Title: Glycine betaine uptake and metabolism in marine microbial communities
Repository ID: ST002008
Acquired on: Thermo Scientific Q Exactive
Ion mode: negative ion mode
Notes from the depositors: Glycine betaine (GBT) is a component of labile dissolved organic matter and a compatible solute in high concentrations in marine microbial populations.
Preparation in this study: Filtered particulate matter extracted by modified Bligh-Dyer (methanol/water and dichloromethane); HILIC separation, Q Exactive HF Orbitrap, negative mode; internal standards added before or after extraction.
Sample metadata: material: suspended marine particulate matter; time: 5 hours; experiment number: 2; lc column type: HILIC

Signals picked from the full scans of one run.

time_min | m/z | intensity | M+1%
20.37 | 83.024 | 3.8e6 | -
20.37 | 65.013 | 2.0e6 | -
20.37 | 68.013 | 1.7e6 | -
20.37 | 136.050 | 1.5e6 | -
20.42 | 60.996 | 5.6e6 | -
20.47 | 61.000 | 1.3e6 | -
20.48 | 60.988 | 6.2e6 | -
20.54 | 109.039 | 3.3e6 | -
20.54 | 83.024 | 3.1e6 | 4
20.54 | 60.967 | 1.3e6 | -
20.54 | 61.017 | 1.2e6 | -
20.56 | 74.993 | 1.7e6 | -
20.56 | 60.983 | 1.3e6 | -
20.61 | 90.970 | 1.9e6 | -
20.65 | 60.996 | 6.1e6 | -
20.67 | 109.039 | 1.9e6 | -
20.69 | 60.967 | 1.4e6 | -
20.81 | 60.996 | 5.9e6 | -
20.86 | 60.967 | 1.2e6 | -
20.89 | 109.039 | 4.0e6 | -
20.89 | 65.013 | 2.0e6 | -
20.89 | 145.051 | 1.9e6 | -
20.89 | 91.029 | 1.8e6 | -
20.89 | 68.013 | 1.7e6 | -
20.89 | 136.050 | 1.6e6 | -
20.89 | 122.035 | 1.5e6 | -
20.89 | 92.024 | 1.4e6 | -
20.89 | 131.035 | 1.4e6 | -
20.89 | 148.051 | 1.3e6 | -
20.89 | 134.035 | 1.3e6 | -
20.89 | 66.008 | 1.3e6 | -
20.91 | 60.008 | 1.8e6 | -
20.92 | 90.970 | 1.8e6 | -
20.92 | 60.983 | 1.3e6 | -
21.00 | 90.970 | 2.0e6 | -
21.05 | 61.000 | 1.4e6 | -
21.14 | 60.996 | 6.4e6 | -
21.14 | 90.970 | 1.9e6 | -
21.16 | 60.983 | 1.3e6 | -
21.17 | 74.993 | 1.9e6 | -
21.24 | 132.056 | 1.8e6 | -
21.25 | 106.040 | 7.6e6 | 6
21.27 | 60.967 | 1.4e6 | -
21.27 | 61.016 | 1.2e6 | -
21.28 | 60.983 | 1.3e6 | -
21.36 | 61.001 | 1.3e6 | -
21.38 | 60.008 | 1.9e6 | -
21.39 | 90.970 | 2.0e6 | -
21.41 | 145.051 | 1.5e6 | -
21.44 | 60.988 | 6.5e6 | -
21.44 | 60.967 | 1.2e6 | -
21.49 | 106.040 | 7.9e6 | -
21.50 | 60.996 | 6.1e6 | -
21.53 | 134.035 | 1.4e6 | -
